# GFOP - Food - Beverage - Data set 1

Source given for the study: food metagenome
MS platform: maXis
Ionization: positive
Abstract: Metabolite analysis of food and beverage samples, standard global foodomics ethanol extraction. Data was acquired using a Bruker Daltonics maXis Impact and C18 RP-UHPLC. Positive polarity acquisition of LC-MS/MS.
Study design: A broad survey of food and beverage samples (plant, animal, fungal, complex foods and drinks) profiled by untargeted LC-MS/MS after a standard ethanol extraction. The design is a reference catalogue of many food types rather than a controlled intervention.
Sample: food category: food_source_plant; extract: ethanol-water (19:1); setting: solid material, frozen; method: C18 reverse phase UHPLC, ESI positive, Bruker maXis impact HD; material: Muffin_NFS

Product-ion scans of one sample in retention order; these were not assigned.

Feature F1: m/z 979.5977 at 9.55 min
strong (>30%): 979.5997
weak (<5%): 683.3663 184.0732 337.2756 699.3531 308.2948 338.2758 616.4960 615.4933 634.5184 353.2725 339.2860 365.1089

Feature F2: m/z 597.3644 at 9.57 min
strong (>30%): 597.3618
medium (5-30%): 257.0633 341.3073
weak (<5%): 258.0627

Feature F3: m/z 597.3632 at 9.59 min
strong (>30%): 298.3114
medium (5-30%): 299.3132 597.3656 257.0628

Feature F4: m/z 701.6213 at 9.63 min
strong (>30%): 384.3269 401.3559 665.5985
medium (5-30%): 699.4757 698.4712 385.3300 698.9722 666.6028 402.3560 699.9745 355.3000 667.6061 184.0733
weak (<5%): 575.4975

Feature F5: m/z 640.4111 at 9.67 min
strong (>30%): 640.4082
medium (5-30%): 617.4006 617.9175 618.4148 600.4432
weak (<5%): 567.3245 599.4269

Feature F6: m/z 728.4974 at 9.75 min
strong (>30%): 728.5007
weak (<5%): 184.0743 447.2959 505.3312 622.0302 563.3672 601.5193

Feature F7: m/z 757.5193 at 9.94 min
strong (>30%): 757.5179 184.0743
medium (5-30%): 407.2117
weak (<5%): 409.2118 755.4537 615.5035 261.2218 185.0787 408.2126 313.2751 157.1041 117.0914 145.0840 741.3797

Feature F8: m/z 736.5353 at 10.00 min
strong (>30%): 736.5345
medium (5-30%): 184.0756 233.1781 592.5069 117.0907
weak (<5%): 407.2154 601.5226 108.0861 282.2812 304.2663 575.5082

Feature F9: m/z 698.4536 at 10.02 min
strong (>30%): 698.4522
medium (5-30%): 262.2514 516.4776 633.5141 280.2648 250.2556 676.4506 87.0455
weak (<5%): 263.2576 264.2711 184.0776 518.4974 675.9462 675.4507

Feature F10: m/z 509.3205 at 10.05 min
strong (>30%): 325.3118 185.0433 326.3138
medium (5-30%): 507.3341 451.3022

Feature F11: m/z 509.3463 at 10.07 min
strong (>30%): 325.3102 509.3466 185.0427
medium (5-30%): 326.3152 186.0465

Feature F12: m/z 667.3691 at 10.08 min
strong (>30%): 667.3683
medium (5-30%): 595.3480 411.3484 439.3844 596.3442 467.4069
weak (<5%): 383.3225 183.1743 401.1068 412.3601 665.4465

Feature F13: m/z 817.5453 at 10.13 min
strong (>30%): 817.5459 184.0747
medium (5-30%): 537.3047
weak (<5%): 521.3079 522.3066 185.0757

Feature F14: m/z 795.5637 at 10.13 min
strong (>30%): 337.2740 184.0734 353.2677 615.4984 633.5088
medium (5-30%): 185.1166 279.2325 322.2761 338.2768 616.5009 181.0749 261.2205 354.2767 738.5486

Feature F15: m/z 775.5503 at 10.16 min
strong (>30%): 184.0739 633.5117
medium (5-30%): 505.3349 117.0917 175.1331 447.2915 389.2523 563.3734 186.1245 621.4193 233.1741 679.4591 115.0741 737.5032

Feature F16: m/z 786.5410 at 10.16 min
strong (>30%): 786.5399 184.0741
weak (<5%): 625.5195 185.0760 783.5801 621.4136 447.2918

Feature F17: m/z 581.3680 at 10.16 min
strong (>30%): 581.3669 579.3513
medium (5-30%): 523.3286 451.3054 325.3134

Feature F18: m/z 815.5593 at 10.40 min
strong (>30%): 815.5613
medium (5-30%): 184.0741
weak (<5%): 389.2477 563.3816 447.2959 679.4545 383.3163 186.1248 233.1728 737.4928 411.3493 175.1340 621.4221 813.4724

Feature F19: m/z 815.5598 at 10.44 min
strong (>30%): 815.5626
medium (5-30%): 184.0748
weak (<5%): 467.4142

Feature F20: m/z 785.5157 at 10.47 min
strong (>30%): 785.5149
medium (5-30%): 184.0730
weak (<5%): 87.0477 475.2865 763.0052 762.5175 707.4552 763.5210 783.5750 591.3788 417.2481 467.4104 173.0803 782.5645

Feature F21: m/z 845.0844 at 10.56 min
strong (>30%): 845.0837
medium (5-30%): 843.5754
weak (<5%): 843.5090 505.3292 184.0731 621.4180 389.2510 447.2899 563.3724 117.0926 679.4585 186.1207 737.5057 795.5493

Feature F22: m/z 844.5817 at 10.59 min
strong (>30%): 844.5823
weak (<5%): 679.4623 447.2957 505.3375 184.0718 175.1339 389.2536 621.4274 795.5510 117.0908 157.1215 563.3906 407.2064 633.4975

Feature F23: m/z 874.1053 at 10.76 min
strong (>30%): 874.1063
medium (5-30%): 575.5064 872.5945
weak (<5%): 576.5021 563.3804 737.5020 621.4215 447.2935 795.5449 186.1243 99.0810 175.1347 331.2092 679.4538

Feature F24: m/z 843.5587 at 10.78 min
strong (>30%): 843.5555
weak (<5%): 823.5316 841.0802 820.5553 707.4591 200.1202 591.3648 649.4119 765.4951 533.3195 417.2516 766.5019 775.5394 475.2895

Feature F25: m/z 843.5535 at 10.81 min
strong (>30%): 843.5550
medium (5-30%): 337.2742
weak (<5%): 338.2809 475.2928 417.2469 533.3331 591.3739 765.5039 599.5131 347.1670 841.5724 618.5184 649.4174 707.4526

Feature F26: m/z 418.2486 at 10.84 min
strong (>30%): 151.0762 416.3661
medium (5-30%): 191.1074 150.0687 152.0813
weak (<5%): 177.0903

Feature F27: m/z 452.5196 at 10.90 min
strong (>30%): 452.5200
medium (5-30%): 187.0369
weak (<5%): 188.0401

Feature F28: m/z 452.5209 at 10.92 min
strong (>30%): 452.5213
medium (5-30%): 187.0361
weak (<5%): 336.8015

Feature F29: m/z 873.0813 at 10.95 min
strong (>30%): 873.0804
medium (5-30%): 575.5025
weak (<5%): 475.2849 533.3295 649.4189 707.4497 591.3739 849.5754 850.0814 650.4219 823.5390 765.5059 870.5958 592.3743

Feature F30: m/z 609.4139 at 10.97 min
strong (>30%): 609.4115
medium (5-30%): 313.2794
weak (<5%): 389.2508 607.5256 337.2714 575.5067 438.2946 409.2652 447.2908 310.3111 563.5573
